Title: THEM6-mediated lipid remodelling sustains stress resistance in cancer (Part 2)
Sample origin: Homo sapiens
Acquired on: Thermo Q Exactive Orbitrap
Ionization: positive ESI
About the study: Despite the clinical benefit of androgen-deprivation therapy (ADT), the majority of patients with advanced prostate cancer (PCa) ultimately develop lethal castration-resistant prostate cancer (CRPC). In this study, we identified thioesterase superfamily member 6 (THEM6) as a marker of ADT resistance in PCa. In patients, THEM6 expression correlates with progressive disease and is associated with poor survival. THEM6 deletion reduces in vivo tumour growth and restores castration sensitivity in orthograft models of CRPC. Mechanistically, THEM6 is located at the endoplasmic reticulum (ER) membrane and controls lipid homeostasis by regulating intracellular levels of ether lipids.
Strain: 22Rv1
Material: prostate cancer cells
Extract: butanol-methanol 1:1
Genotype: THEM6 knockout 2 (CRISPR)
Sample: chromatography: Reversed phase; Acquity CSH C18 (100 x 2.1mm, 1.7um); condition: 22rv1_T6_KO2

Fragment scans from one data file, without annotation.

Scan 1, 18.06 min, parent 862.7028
(65.9304 198), (71.0274 211), (169.1339 228), (228.0967 202), (332.9595 241), (442.9803 231), (453.3901 247), (453.4496 224), (496.2632 251), (528.7853 293), (532.7478 321), (540.8333 216), (550.7606 868), (568.7721 756), (630.7207 401), (646.7930 236), (648.7357 1000), (666.7469 507)

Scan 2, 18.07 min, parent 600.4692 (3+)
(133.0861 159), (164.9294 19), (177.1120 104), (284.8887 81), (320.0053 16), (327.2039 23), (382.8701 22), (386.8365 289), (386.8774 22), (404.8477 1000), (415.2544 271), (502.8226 26), (541.2300 20), (542.2803 18), (598.3577 18), (600.4749 69), (619.0202 20), (1776.6514 25)

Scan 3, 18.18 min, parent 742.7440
(77.9252 34), (142.9482 169), (151.9670 33), (164.9312 57), (368.6810 43), (426.8281 54), (448.8111 68), (492.7535 45), (506.7922 61), (510.7691 540), (528.7778 1000), (546.7894 496), (590.7322 57), (739.9028 41)

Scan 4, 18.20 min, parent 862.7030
(108.9638 211), (112.0502 214), (532.7454 313), (550.7571 1000), (568.7706 995), (648.7361 364), (666.7426 267)

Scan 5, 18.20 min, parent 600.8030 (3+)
(133.0856 93), (164.9302 27), (177.1120 36), (266.8779 18), (284.8893 89), (314.5263 21), (314.9588 18), (368.8312 28), (386.8377 324), (404.8480 1000), (415.2536 132), (419.7080 19), (421.0410 18), (502.8257 21), (541.2438 22), (599.1106 18), (1162.8425 21), (1377.4365 29)

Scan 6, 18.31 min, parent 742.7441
(142.9491 105), (213.7934 56), (408.8193 67), (426.8264 194), (448.8146 69), (510.7690 403), (528.7776 1000), (532.9335 53), (541.7642 57), (546.7888 597)

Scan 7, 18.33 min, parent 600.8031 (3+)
(133.0856 100), (164.9304 23), (284.8888 90), (329.1474 20), (368.8269 26), (386.8391 252), (404.8478 1000), (415.2570 151), (459.7172 22), (474.9065 20), (499.8180 26), (520.6630 28), (532.6850 26), (540.6222 25), (695.6423 29), (761.4234 30), (803.9404 26), (1607.2269 30)

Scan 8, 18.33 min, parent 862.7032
(72.0968 395), (118.1223 396), (130.8742 521), (345.2944 502), (420.9861 484), (423.5183 477), (568.7688 1000), (612.7133 599), (648.7411 682), (666.7458 691), (682.4752 492), (686.0424 505), (717.3151 570)

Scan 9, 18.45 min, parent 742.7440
(53.0281 46), (53.0424 47), (68.0935 60), (142.9485 84), (157.8782 59), (162.1492 60), (293.3671 64), (426.8304 74), (448.8142 79), (510.7671 413), (528.7797 1000), (546.7889 546)

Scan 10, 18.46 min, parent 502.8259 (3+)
(164.9301 221), (186.8407 13), (230.4486 13), (262.9073 13), (266.8781 190), (284.8890 512), (288.8603 47), (306.8709 105), (364.8534 13), (368.8268 249), (382.8647 27), (386.8373 1000), (404.8482 842), (404.8882 14), (404.9034 21), (460.2020 14), (466.8081 14), (993.5089 14)

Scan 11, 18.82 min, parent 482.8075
(281.8036 25), (282.8780 27), (304.8633 43), (366.8190 203), (384.8296 1000), (402.8399 44), (482.8085 34)

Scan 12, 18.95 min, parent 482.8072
(85.0952 22), (348.2199 24), (366.8194 245), (384.8295 1000), (402.8405 38), (482.8056 81)
